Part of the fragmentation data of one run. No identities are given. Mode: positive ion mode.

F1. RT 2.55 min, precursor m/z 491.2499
moz: [155.083, 197.106, 214.129, 215.136, 226.118, 275.141, 297.165, 320.914, 323.176, 345.692, 354.200, 379.204, 380.168, 381.452, 401.196, 439.245, 468.271, 479.230]
intensity: [34, 48, 36, 44, 27, 29, 100, 26, 29, 31, 41, 29, 48, 27, 42, 69, 34, 30]

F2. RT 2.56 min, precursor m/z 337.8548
moz: [103.061, 155.088, 170.032, 207.129, 244.133, 252.906, 253.140, 270.924, 272.955, 278.902, 281.057, 288.905, 290.907, 295.919, 296.104, 305.895, 314.391, 322.227]
intensity: [42, 48, 41, 60, 100, 52, 42, 68, 44, 43, 45, 43, 67, 77, 48, 41, 42, 41]

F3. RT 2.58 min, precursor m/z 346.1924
moz: [101.072, 110.071, 115.089, 127.088, 155.080, 175.121, 226.120, 250.957, 254.164, 263.080, 279.900, 281.157, 289.155, 308.889, 309.193, 309.225, 311.690, 317.717]
intensity: [50, 80, 41, 100, 61, 73, 44, 48, 69, 45, 53, 37, 38, 43, 46, 37, 48, 37]

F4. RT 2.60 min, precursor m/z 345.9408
moz: [102.059, 110.075, 115.087, 127.087, 129.064, 155.085, 175.124, 186.114, 203.919, 213.118, 226.118, 236.088, 237.141, 243.950, 245.115, 275.945, 311.695, 334.192]
intensity: [18, 32, 26, 100, 19, 27, 18, 20, 18, 24, 21, 21, 20, 19, 34, 19, 26, 22]

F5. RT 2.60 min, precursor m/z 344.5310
moz: [110.074, 127.089, 155.081, 176.119, 212.917, 224.130, 245.117, 254.161, 279.900, 290.911, 299.910, 303.890, 309.200, 310.385, 311.696, 318.892, 323.196, 324.174]
intensity: [33, 100, 44, 24, 43, 24, 42, 42, 24, 24, 26, 31, 33, 27, 26, 34, 28, 24]

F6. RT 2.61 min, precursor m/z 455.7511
moz: [127.089, 128.090, 155.082, 198.121, 226.121, 227.120, 281.154, 335.158, 345.175, 348.210, 349.794, 360.876, 372.203, 392.448, 405.358, 412.983, 413.276, 440.504]
intensity: [100, 23, 66, 27, 28, 25, 25, 26, 24, 24, 25, 24, 26, 25, 25, 23, 29, 23]

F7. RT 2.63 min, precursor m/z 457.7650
moz: [116.095, 126.056, 127.088, 129.104, 155.083, 167.118, 195.116, 244.133, 312.184, 360.712, 361.712, 379.073, 390.318, 409.238, 410.242, 420.683, 455.903, 457.759]
intensity: [24, 59, 52, 27, 43, 41, 47, 43, 36, 100, 24, 25, 24, 59, 41, 22, 24, 47]

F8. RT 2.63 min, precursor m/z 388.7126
moz: [110.071, 129.067, 130.056, 149.023, 195.137, 245.117, 272.925, 276.892, 290.874, 298.912, 302.068, 306.899, 322.885, 327.894, 330.920, 359.844, 361.212, 370.883]
intensity: [56, 91, 88, 100, 52, 64, 46, 55, 46, 46, 46, 47, 47, 47, 72, 47, 53, 47]

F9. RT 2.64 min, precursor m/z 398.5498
moz: [115.964, 126.058, 127.088, 155.084, 156.078, 161.106, 167.097, 195.118, 225.127, 230.151, 253.131, 306.181, 349.197, 350.873, 357.184, 374.700, 375.204, 391.719]
intensity: [30, 30, 92, 100, 38, 31, 30, 47, 35, 33, 37, 46, 36, 28, 33, 44, 52, 32]

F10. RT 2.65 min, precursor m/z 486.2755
moz: [127.088, 128.091, 147.083, 155.084, 156.085, 195.116, 229.124, 229.156, 242.158, 244.135, 246.146, 252.135, 312.180, 326.130, 361.201, 409.061, 409.238, 409.737]
intensity: [100, 16, 22, 85, 19, 19, 20, 31, 24, 23, 19, 21, 27, 15, 16, 15, 58, 23]

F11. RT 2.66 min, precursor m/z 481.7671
moz: [127.090, 129.104, 155.081, 157.101, 262.154, 283.177, 313.347, 324.704, 325.734, 332.199, 350.844, 368.828, 396.924, 405.871, 418.506, 461.179, 474.679, 475.907]
intensity: [63, 100, 74, 87, 34, 42, 36, 38, 45, 40, 36, 37, 34, 35, 35, 35, 43, 38]

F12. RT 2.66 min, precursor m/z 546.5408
moz: [101.070, 127.089, 155.082, 158.111, 242.086, 329.184, 408.200, 414.035, 429.151, 458.231, 489.492, 499.080, 509.013, 509.898, 514.199, 515.870, 543.290, 544.320]
intensity: [45, 100, 44, 35, 33, 35, 39, 35, 51, 34, 34, 33, 33, 35, 38, 33, 37, 35]

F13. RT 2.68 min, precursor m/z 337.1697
moz: [110.075, 127.089, 217.918, 228.132, 246.115, 248.093, 250.922, 267.130, 272.894, 276.891, 290.962, 293.164, 299.905, 310.906, 312.910, 313.913, 314.930, 330.925]
intensity: [69, 73, 52, 58, 52, 55, 49, 52, 60, 55, 51, 65, 50, 62, 100, 63, 76, 65]

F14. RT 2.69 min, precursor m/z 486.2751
moz: [126.055, 127.088, 155.084, 156.086, 157.100, 201.125, 229.158, 244.130, 252.138, 253.140, 258.109, 330.928, 349.191, 409.235, 457.769, 458.262, 476.724, 477.296]
intensity: [13, 29, 100, 13, 9, 9, 30, 11, 31, 13, 9, 9, 9, 33, 11, 9, 11, 9]

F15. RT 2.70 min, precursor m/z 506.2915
moz: [126.057, 167.121, 208.009, 226.120, 244.134, 354.234, 360.709, 378.391, 387.845, 388.894, 409.239, 409.738, 410.235, 437.814, 457.765, 458.263, 484.218, 506.285]
intensity: [47, 44, 34, 46, 79, 32, 46, 36, 32, 36, 100, 53, 45, 33, 48, 79, 36, 47]

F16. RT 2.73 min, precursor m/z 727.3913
moz: [127.086, 155.083, 227.105, 398.750, 416.903, 498.538, 558.270, 565.805, 570.482, 572.176, 595.459, 608.771, 625.576, 635.254, 655.610, 668.267, 696.910, 727.398]
intensity: [62, 100, 43, 40, 57, 47, 52, 40, 47, 43, 41, 44, 40, 43, 42, 40, 41, 40]

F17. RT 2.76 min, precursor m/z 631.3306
moz: [127.090, 155.083, 244.135, 252.133, 312.182, 360.710, 409.230, 452.257, 486.819, 504.249, 526.305, 530.743, 536.612, 536.941, 537.271, 567.975, 579.289, 623.355]
intensity: [43, 76, 49, 73, 60, 51, 57, 38, 40, 37, 75, 41, 44, 55, 51, 38, 52, 100]

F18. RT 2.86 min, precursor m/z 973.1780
moz: [204.089, 292.107, 434.219, 498.658, 545.767, 685.321, 752.807, 759.691, 831.906, 840.809, 842.247, 843.200, 851.450, 853.518, 881.229, 899.341, 927.386, 970.662]
intensity: [60, 60, 100, 90, 62, 62, 99, 89, 60, 69, 66, 81, 64, 63, 70, 69, 82, 81]

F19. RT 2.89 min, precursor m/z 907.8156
moz: [145.050, 204.092, 244.132, 258.139, 323.146, 355.189, 420.234, 462.235, 488.177, 539.254, 589.249, 602.971, 765.357, 769.465, 786.445, 817.327, 903.960, 907.809]
intensity: [33, 34, 100, 38, 41, 33, 30, 41, 34, 30, 39, 34, 38, 32, 40, 31, 31, 37]

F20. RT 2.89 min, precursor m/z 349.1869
moz: [101.062, 106.066, 114.003, 118.069, 119.073, 123.012, 130.074, 136.065, 146.063, 160.043, 164.055, 174.072, 192.052, 213.926, 233.917, 250.059, 333.088, 349.189]
intensity: [25, 100, 35, 28, 25, 27, 25, 25, 31, 34, 87, 28, 41, 27, 26, 26, 26, 44]

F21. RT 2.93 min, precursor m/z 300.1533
moz: [103.075, 115.089, 120.082, 136.081, 165.056, 178.928, 182.084, 197.108, 198.115, 212.922, 214.131, 215.140, 221.884, 232.102, 240.756, 258.932, 266.071, 269.922]
intensity: [36, 32, 100, 76, 41, 36, 66, 97, 49, 63, 84, 32, 33, 46, 32, 33, 40, 39]

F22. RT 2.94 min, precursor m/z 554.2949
moz: [115.085, 128.087, 227.108, 230.116, 290.904, 355.133, 380.248, 402.890, 438.685, 441.192, 449.838, 453.904, 456.333, 475.113, 492.752, 510.244, 533.737, 554.296]
intensity: [27, 28, 30, 38, 28, 28, 32, 26, 27, 42, 36, 28, 27, 30, 26, 26, 27, 100]

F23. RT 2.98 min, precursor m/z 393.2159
moz: [101.076, 129.102, 149.024, 189.085, 203.919, 222.012, 222.113, 231.118, 244.062, 260.941, 270.120, 273.853, 292.093, 304.887, 322.878, 355.884, 368.992, 393.212]
intensity: [20, 22, 46, 24, 22, 19, 21, 21, 22, 21, 25, 19, 21, 19, 22, 20, 21, 100]

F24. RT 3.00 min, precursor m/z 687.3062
moz: [133.064, 136.077, 155.082, 157.098, 226.124, 248.091, 249.094, 249.165, 277.156, 279.097, 354.189, 394.130, 411.156, 412.163, 440.224, 606.970, 615.289, 687.315]
intensity: [40, 50, 22, 31, 20, 22, 22, 77, 100, 47, 21, 23, 30, 24, 19, 19, 24, 19]

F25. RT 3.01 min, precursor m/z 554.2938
moz: [187.071, 214.133, 229.122, 229.165, 279.136, 343.362, 401.748, 408.357, 419.879, 433.523, 462.745, 491.158, 499.512, 507.514, 510.010, 520.799, 538.571, 554.298]
intensity: [36, 33, 34, 37, 76, 34, 36, 36, 44, 42, 34, 39, 35, 36, 63, 36, 36, 100]

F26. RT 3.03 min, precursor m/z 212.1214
moz: [88.953, 106.965, 115.968, 119.061, 124.976, 125.988, 133.980, 142.987, 152.954, 163.963, 168.955, 172.969, 186.966, 194.912, 195.092, 196.095, 200.952, 201.974]
intensity: [38, 74, 44, 47, 89, 34, 100, 60, 44, 39, 30, 32, 38, 55, 41, 46, 24, 26]

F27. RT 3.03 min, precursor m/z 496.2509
moz: [120.085, 131.079, 173.138, 175.078, 188.073, 189.085, 205.105, 206.954, 263.148, 279.136, 382.961, 394.134, 414.740, 418.103, 419.667, 452.696, 457.932, 490.247]
intensity: [43, 31, 24, 33, 100, 28, 90, 25, 24, 35, 27, 24, 24, 26, 27, 24, 25, 24]

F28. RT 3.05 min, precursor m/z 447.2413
moz: [101.070, 146.062, 202.084, 229.119, 272.180, 305.927, 312.362, 322.846, 337.140, 339.387, 348.730, 355.129, 357.206, 368.656, 377.377, 378.898, 387.861, 443.089]
intensity: [74, 88, 59, 85, 57, 67, 58, 61, 57, 60, 59, 62, 58, 60, 65, 100, 67, 57]

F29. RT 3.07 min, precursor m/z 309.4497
moz: [93.051, 107.050, 110.076, 129.105, 157.070, 235.122, 235.908, 246.078, 249.112, 258.104, 258.910, 261.108, 270.931, 274.127, 282.279, 300.103, 300.921, 305.131]
intensity: [46, 100, 34, 54, 36, 40, 36, 37, 37, 35, 35, 50, 39, 42, 35, 42, 36, 54]

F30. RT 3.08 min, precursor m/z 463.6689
moz: [319.125, 338.131, 347.156, 361.650, 367.127, 370.904, 388.890, 390.161, 395.151, 404.151, 419.165, 419.662, 431.247, 440.153, 448.665, 455.152, 455.660, 463.663]
intensity: [16, 24, 17, 49, 15, 16, 35, 17, 23, 22, 100, 62, 16, 18, 20, 100, 73, 23]

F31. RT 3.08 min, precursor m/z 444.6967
moz: [133.061, 136.078, 167.046, 174.089, 188.071, 202.082, 215.146, 216.132, 231.064, 233.092, 242.151, 249.159, 279.104, 306.690, 365.151, 367.888, 375.926, 376.114]
intensity: [31, 100, 20, 29, 32, 38, 21, 19, 36, 32, 25, 26, 25, 19, 57, 22, 22, 20]

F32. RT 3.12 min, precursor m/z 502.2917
moz: [101.070, 102.056, 143.119, 157.140, 171.114, 183.078, 201.089, 207.126, 220.103, 243.137, 270.262, 297.214, 335.731, 339.391, 360.838, 378.863, 392.870, 429.768]
intensity: [18, 24, 29, 17, 17, 19, 100, 17, 18, 36, 18, 17, 21, 18, 21, 21, 17, 20]

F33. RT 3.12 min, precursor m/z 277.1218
moz: [84.086, 120.082, 152.958, 155.922, 159.094, 166.059, 176.905, 183.916, 186.098, 187.870, 188.921, 201.923, 202.113, 231.935, 234.955, 236.954, 237.932, 274.107]
intensity: [18, 100, 35, 22, 20, 20, 23, 21, 19, 20, 21, 30, 18, 21, 75, 22, 23, 23]

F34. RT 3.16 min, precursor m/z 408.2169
moz: [110.073, 129.067, 146.063, 159.095, 170.060, 182.082, 188.073, 189.078, 198.126, 205.100, 226.122, 255.110, 292.131, 295.684, 299.170, 320.173, 367.201, 367.703]
intensity: [14, 15, 34, 29, 16, 11, 100, 26, 10, 14, 17, 16, 11, 12, 10, 14, 27, 25]

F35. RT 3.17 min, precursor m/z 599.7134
moz: [155.088, 226.123, 276.160, 276.835, 323.168, 370.784, 394.849, 437.847, 438.047, 450.835, 451.207, 480.686, 488.836, 495.973, 511.193, 535.197, 549.787, 578.965]
intensity: [52, 100, 56, 53, 56, 50, 50, 51, 54, 58, 58, 53, 51, 58, 56, 58, 59, 52]

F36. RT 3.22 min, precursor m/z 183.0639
moz: [95.972, 97.961, 101.950, 106.965, 115.970, 124.973, 133.982, 134.943, 134.979, 138.965, 142.986, 143.992, 156.969, 158.971, 163.963, 164.047, 166.966, 176.981]
intensity: [30, 50, 63, 50, 63, 54, 100, 42, 32, 33, 63, 34, 48, 83, 49, 31, 30, 41]

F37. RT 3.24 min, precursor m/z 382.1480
moz: [106.065, 130.065, 160.047, 172.043, 173.073, 178.087, 179.093, 201.071, 201.112, 280.899, 292.903, 299.108, 312.916, 331.209, 334.103, 346.923, 371.658, 373.975]
intensity: [83, 97, 51, 46, 55, 79, 100, 67, 42, 51, 45, 43, 45, 62, 54, 44, 51, 47]

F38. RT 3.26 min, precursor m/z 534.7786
moz: [110.075, 145.083, 188.076, 189.074, 189.094, 205.098, 303.207, 319.191, 392.456, 412.991, 415.965, 417.114, 426.228, 427.144, 483.225, 517.267, 522.336, 531.697]
intensity: [52, 33, 100, 45, 33, 67, 33, 40, 33, 37, 36, 36, 33, 36, 33, 33, 33, 33]

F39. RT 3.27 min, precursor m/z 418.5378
moz: [102.061, 103.061, 188.071, 201.099, 215.144, 243.907, 293.098, 302.897, 305.859, 325.067, 338.909, 353.668, 356.222, 367.141, 369.191, 394.078, 394.118, 400.186]
intensity: [46, 45, 100, 64, 47, 49, 51, 52, 46, 49, 66, 46, 55, 47, 81, 53, 49, 56]

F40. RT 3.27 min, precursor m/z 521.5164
moz: [129.102, 281.150, 360.184, 377.466, 395.485, 395.993, 419.940, 424.480, 439.832, 442.492, 442.666, 451.501, 471.705, 480.478, 498.496, 499.006, 500.495, 507.495]
intensity: [39, 38, 39, 43, 68, 45, 39, 57, 37, 46, 37, 51, 42, 39, 89, 60, 61, 100]

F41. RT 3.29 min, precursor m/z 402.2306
moz: [113.072, 138.067, 144.085, 173.130, 175.109, 186.057, 203.109, 211.138, 270.914, 282.912, 296.967, 297.894, 298.805, 311.979, 323.118, 332.098, 352.188, 367.995]
intensity: [30, 28, 28, 100, 29, 26, 30, 27, 31, 25, 29, 28, 27, 25, 25, 25, 26, 26]

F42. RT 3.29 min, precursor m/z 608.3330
moz: [115.083, 130.047, 136.061, 136.080, 188.071, 201.125, 204.092, 309.155, 318.185, 459.894, 463.156, 469.499, 517.322, 519.792, 525.794, 556.180, 578.410, 606.269]
intensity: [58, 54, 47, 49, 55, 54, 49, 47, 49, 54, 47, 51, 48, 59, 50, 49, 51, 100]

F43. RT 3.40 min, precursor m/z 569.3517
moz: [107.969, 136.082, 199.185, 215.143, 226.131, 227.181, 275.139, 279.136, 280.138, 336.159, 362.909, 370.198, 449.146, 463.777, 469.059, 507.512, 552.717, 563.238]
intensity: [28, 24, 41, 31, 26, 44, 28, 100, 31, 36, 30, 26, 31, 25, 24, 28, 29, 25]

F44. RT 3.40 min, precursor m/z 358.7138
moz: [114.068, 173.131, 174.130, 185.104, 199.184, 230.945, 242.912, 253.124, 254.165, 259.158, 263.886, 269.938, 301.152, 306.362, 320.902, 342.883, 346.215, 349.165]
intensity: [36, 57, 44, 44, 55, 52, 40, 39, 72, 62, 35, 38, 38, 36, 100, 36, 37, 41]

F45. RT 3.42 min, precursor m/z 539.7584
moz: [159.098, 165.107, 188.072, 205.102, 213.164, 410.165, 415.003, 424.480, 442.485, 448.206, 451.501, 480.490, 495.902, 498.499, 499.002, 507.505, 507.998, 537.306]
intensity: [15, 13, 50, 17, 15, 13, 14, 17, 27, 13, 19, 15, 14, 66, 40, 100, 30, 13]

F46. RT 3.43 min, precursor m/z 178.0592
moz: [101.955, 104.013, 106.001, 106.966, 116.935, 126.997, 132.004, 133.982, 134.954, 140.959, 146.999, 154.952, 158.970, 159.091, 161.093, 163.953, 164.989, 170.967]
intensity: [33, 31, 37, 43, 38, 30, 67, 33, 42, 100, 31, 38, 90, 34, 31, 39, 34, 33]

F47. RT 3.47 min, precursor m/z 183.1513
moz: [88.953, 100.953, 107.053, 115.972, 116.933, 116.969, 124.976, 130.964, 133.981, 134.946, 138.950, 140.965, 142.981, 143.992, 152.956, 155.957, 163.963, 164.961]
intensity: [44, 39, 45, 91, 71, 43, 39, 42, 77, 100, 47, 41, 40, 47, 40, 43, 47, 45]

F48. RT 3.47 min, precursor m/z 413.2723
moz: [121.088, 155.118, 280.113, 292.912, 313.090, 316.855, 320.045, 320.814, 332.867, 350.882, 352.879, 359.878, 362.389, 366.367, 368.894, 371.898, 388.891, 389.957]
intensity: [44, 42, 77, 41, 46, 66, 49, 41, 89, 56, 100, 42, 41, 54, 43, 72, 55, 44]

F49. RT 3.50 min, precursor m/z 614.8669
moz: [118.089, 140.074, 187.111, 188.112, 193.077, 231.097, 288.205, 359.184, 428.247, 442.260, 455.725, 480.966, 498.343, 499.797, 517.272, 605.324, 606.877, 608.263]
intensity: [21, 21, 100, 26, 21, 20, 18, 21, 18, 20, 18, 25, 40, 19, 21, 20, 21, 20]

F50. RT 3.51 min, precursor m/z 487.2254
moz: [102.057, 119.050, 120.083, 121.086, 129.068, 129.107, 136.079, 147.079, 157.062, 162.094, 166.089, 175.073, 202.130, 207.115, 294.908, 312.915, 313.158, 428.867]
intensity: [9, 4, 100, 14, 7, 6, 6, 10, 11, 4, 8, 4, 5, 17, 7, 5, 7, 4]

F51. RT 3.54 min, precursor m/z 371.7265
moz: [106.050, 142.086, 180.950, 183.154, 184.158, 187.106, 189.116, 198.160, 198.962, 211.148, 212.151, 213.159, 215.102, 270.881, 285.156, 310.217, 336.869, 354.878]
intensity: [26, 26, 18, 38, 24, 49, 25, 16, 23, 100, 29, 21, 23, 16, 16, 27, 16, 20]

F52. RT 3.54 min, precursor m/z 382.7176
moz: [120.078, 127.086, 142.087, 160.044, 187.109, 227.147, 230.900, 251.922, 296.878, 304.123, 304.205, 310.209, 331.212, 331.934, 338.874, 353.923, 359.886, 374.229]
intensity: [18, 12, 30, 12, 100, 12, 13, 12, 12, 12, 14, 27, 25, 18, 14, 12, 13, 16]

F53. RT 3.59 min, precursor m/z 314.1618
moz: [149.063, 152.964, 211.983, 220.059, 220.088, 222.926, 230.943, 234.120, 236.792, 252.920, 261.137, 261.915, 263.028, 263.135, 266.935, 276.912, 294.920, 296.914]
intensity: [49, 60, 51, 65, 56, 64, 70, 47, 66, 53, 48, 60, 46, 49, 47, 64, 100, 79]

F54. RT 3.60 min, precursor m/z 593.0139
moz: [98.058, 102.089, 116.069, 129.107, 165.107, 173.130, 188.073, 189.091, 258.110, 264.140, 424.512, 429.236, 480.159, 481.201, 482.154, 499.779, 517.797, 553.615]
intensity: [44, 36, 41, 37, 39, 100, 79, 46, 36, 39, 47, 44, 48, 40, 44, 43, 36, 36]

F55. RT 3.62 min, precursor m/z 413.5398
moz: [127.089, 138.053, 171.007, 300.083, 301.140, 304.161, 329.925, 331.231, 346.189, 352.875, 370.888, 375.856, 378.987, 387.199, 387.680, 388.901, 399.195, 404.785]
intensity: [31, 32, 29, 28, 50, 36, 29, 33, 31, 38, 100, 29, 33, 29, 34, 43, 29, 33]

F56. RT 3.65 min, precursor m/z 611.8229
moz: [188.074, 212.102, 223.146, 227.087, 280.120, 297.199, 430.739, 447.722, 460.137, 463.314, 465.665, 497.224, 554.791, 566.317, 572.314, 573.948, 602.849, 611.814]
intensity: [48, 49, 49, 49, 51, 62, 55, 60, 52, 51, 49, 49, 99, 48, 49, 48, 67, 100]

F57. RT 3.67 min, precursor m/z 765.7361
moz: [173.109, 229.158, 230.160, 231.157, 335.144, 572.762, 583.318, 584.310, 613.252, 654.749, 663.706, 704.987, 706.293, 721.421, 755.124, 758.946, 762.112, 763.707]
intensity: [36, 100, 51, 44, 31, 33, 60, 40, 30, 40, 46, 30, 47, 32, 45, 30, 38, 31]

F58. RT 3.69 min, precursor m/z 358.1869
moz: [173.130, 225.124, 260.125, 262.919, 267.130, 275.929, 283.856, 284.093, 285.354, 292.053, 299.903, 313.668, 319.680, 320.188, 326.683, 328.657, 337.180, 340.690]
intensity: [71, 64, 63, 67, 73, 63, 67, 65, 65, 90, 70, 100, 79, 67, 64, 64, 68, 72]

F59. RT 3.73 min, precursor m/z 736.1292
moz: [127.089, 173.131, 188.072, 201.125, 205.099, 206.102, 295.124, 329.185, 415.232, 458.232, 522.563, 561.303, 590.075, 656.562, 702.965, 721.389, 731.871, 734.361]
intensity: [25, 59, 61, 27, 100, 44, 23, 47, 26, 31, 23, 23, 28, 23, 24, 23, 24, 23]

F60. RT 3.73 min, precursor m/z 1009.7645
moz: [136.075, 168.066, 182.083, 310.132, 316.133, 513.206, 658.278, 660.281, 740.722, 808.673, 844.374, 867.119, 890.589, 906.924, 917.624, 963.940, 964.249, 1009.759]
intensity: [43, 37, 36, 47, 43, 42, 36, 37, 44, 48, 47, 37, 47, 64, 36, 38, 39, 100]

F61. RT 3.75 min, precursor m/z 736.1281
moz: [128.118, 130.108, 159.097, 188.077, 189.072, 201.125, 205.098, 206.100, 216.150, 327.252, 392.886, 399.211, 591.420, 608.859, 635.857, 648.287, 672.260, 725.393]
intensity: [33, 31, 48, 36, 26, 66, 100, 31, 33, 27, 26, 29, 29, 30, 27, 29, 28, 27]

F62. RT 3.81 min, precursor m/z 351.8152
moz: [106.030, 120.082, 121.088, 122.091, 173.126, 270.122, 280.092, 284.078, 286.286, 298.894, 305.951, 308.912, 312.917, 329.188, 337.135, 345.105, 347.148, 348.134]
intensity: [9, 100, 24, 10, 15, 10, 18, 10, 10, 10, 10, 10, 13, 10, 22, 11, 10, 10]

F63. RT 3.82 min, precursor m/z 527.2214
moz: [173.132, 313.221, 319.753, 371.142, 405.206, 419.691, 424.861, 426.852, 427.095, 430.682, 453.686, 454.184, 466.202, 481.339, 482.805, 518.241, 519.012, 527.219]
intensity: [19, 21, 15, 24, 15, 15, 17, 16, 15, 20, 62, 37, 14, 16, 15, 17, 22, 100]

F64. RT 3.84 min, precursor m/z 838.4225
moz: [135.005, 159.094, 169.133, 215.150, 251.133, 286.181, 370.178, 375.154, 430.227, 438.181, 503.219, 519.288, 559.974, 694.500, 696.889, 703.709, 736.990, 836.314]
intensity: [36, 31, 32, 29, 28, 100, 36, 38, 34, 33, 28, 40, 33, 29, 31, 29, 28, 51]

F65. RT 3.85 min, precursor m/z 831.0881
moz: [116.073, 184.059, 215.139, 286.175, 287.183, 341.182, 438.246, 519.810, 677.782, 682.157, 720.203, 721.378, 724.321, 729.768, 735.456, 738.784, 776.459, 791.504]
intensity: [38, 37, 25, 100, 43, 23, 22, 29, 30, 25, 31, 25, 30, 26, 24, 39, 23, 26]

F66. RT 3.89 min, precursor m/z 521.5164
moz: [138.126, 240.136, 291.125, 300.152, 394.185, 395.842, 401.948, 406.120, 428.911, 442.490, 451.501, 463.846, 479.461, 480.484, 484.284, 498.504, 505.517, 507.505]
intensity: [27, 28, 29, 27, 28, 27, 27, 28, 33, 100, 80, 31, 29, 37, 46, 64, 30, 63]

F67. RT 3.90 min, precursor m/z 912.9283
moz: [204.095, 215.139, 430.231, 560.266, 563.365, 624.302, 624.789, 625.292, 721.874, 722.368, 735.683, 759.308, 767.666, 769.658, 801.665, 818.875, 835.474, 851.136]
intensity: [45, 45, 73, 46, 62, 67, 56, 52, 87, 100, 55, 69, 56, 61, 58, 51, 48, 47]

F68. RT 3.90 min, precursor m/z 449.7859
moz: [104.106, 118.088, 188.069, 231.180, 263.009, 269.167, 278.162, 350.867, 358.916, 359.263, 362.992, 366.855, 388.884, 394.659, 397.836, 400.911, 408.184, 416.042]
intensity: [50, 95, 52, 50, 50, 48, 100, 50, 51, 57, 50, 50, 49, 51, 65, 51, 69, 55]

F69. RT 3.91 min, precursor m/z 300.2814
moz: [140.146, 153.094, 164.090, 171.132, 200.926, 216.931, 223.928, 224.068, 235.170, 242.947, 248.952, 251.925, 258.936, 263.738, 263.991, 264.098, 271.072, 282.908]
intensity: [100, 26, 24, 31, 25, 32, 33, 28, 28, 25, 41, 44, 25, 42, 32, 29, 25, 39]

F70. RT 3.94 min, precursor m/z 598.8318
moz: [130.070, 201.094, 201.124, 215.144, 225.120, 243.135, 341.686, 429.752, 456.831, 473.271, 477.228, 503.764, 517.811, 529.735, 550.805, 551.281, 556.790, 556.825]
intensity: [40, 39, 100, 80, 63, 48, 41, 38, 40, 58, 45, 39, 40, 42, 38, 38, 38, 55]

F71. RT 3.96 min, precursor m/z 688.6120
moz: [173.094, 185.166, 201.088, 234.117, 345.245, 438.231, 453.240, 491.242, 508.245, 508.771, 509.290, 526.542, 545.949, 558.304, 567.805, 615.364, 647.857, 656.864]
intensity: [52, 17, 100, 18, 17, 22, 20, 14, 18, 36, 24, 16, 18, 21, 16, 17, 14, 15]

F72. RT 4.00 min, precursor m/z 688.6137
moz: [147.075, 173.095, 187.149, 201.088, 301.163, 321.114, 452.228, 453.722, 486.261, 489.726, 494.779, 497.801, 508.781, 554.356, 558.293, 560.718, 564.301, 672.818]
intensity: [23, 80, 23, 100, 24, 23, 23, 26, 27, 23, 49, 26, 53, 24, 43, 24, 25, 23]

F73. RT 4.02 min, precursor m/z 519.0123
moz: [365.860, 378.364, 395.468, 395.984, 423.475, 424.479, 446.056, 451.493, 451.824, 451.999, 452.493, 460.052, 480.481, 498.495, 498.685, 499.005, 507.500, 508.044]
intensity: [35, 42, 34, 33, 33, 45, 33, 100, 32, 43, 31, 31, 36, 50, 31, 34, 54, 32]

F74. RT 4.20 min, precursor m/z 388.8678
moz: [149.025, 229.083, 230.930, 265.134, 280.813, 281.898, 298.815, 299.893, 306.153, 306.906, 312.168, 313.126, 335.173, 348.414, 351.169, 364.708, 370.883, 378.194]
intensity: [100, 38, 33, 33, 33, 31, 33, 32, 35, 32, 43, 37, 36, 39, 34, 38, 37, 31]

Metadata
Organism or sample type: Homo sapiens
Acquired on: maXis
Preparation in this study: Sputum extracted sequentially with ethyl acetate then methanol, dried and redissolved in methanol. Bruker maXis qTOF, water/acetonitrile gradient with 0.1% formic acid, 840 s run, positive ion data-dependent MS/MS.
Run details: clinical group: cystic fibrosis; extract: ethyl acetate then methanol; material: sputum; method: Bruker maXis qTOF, positive mode, LC-MS/MS
Dataset: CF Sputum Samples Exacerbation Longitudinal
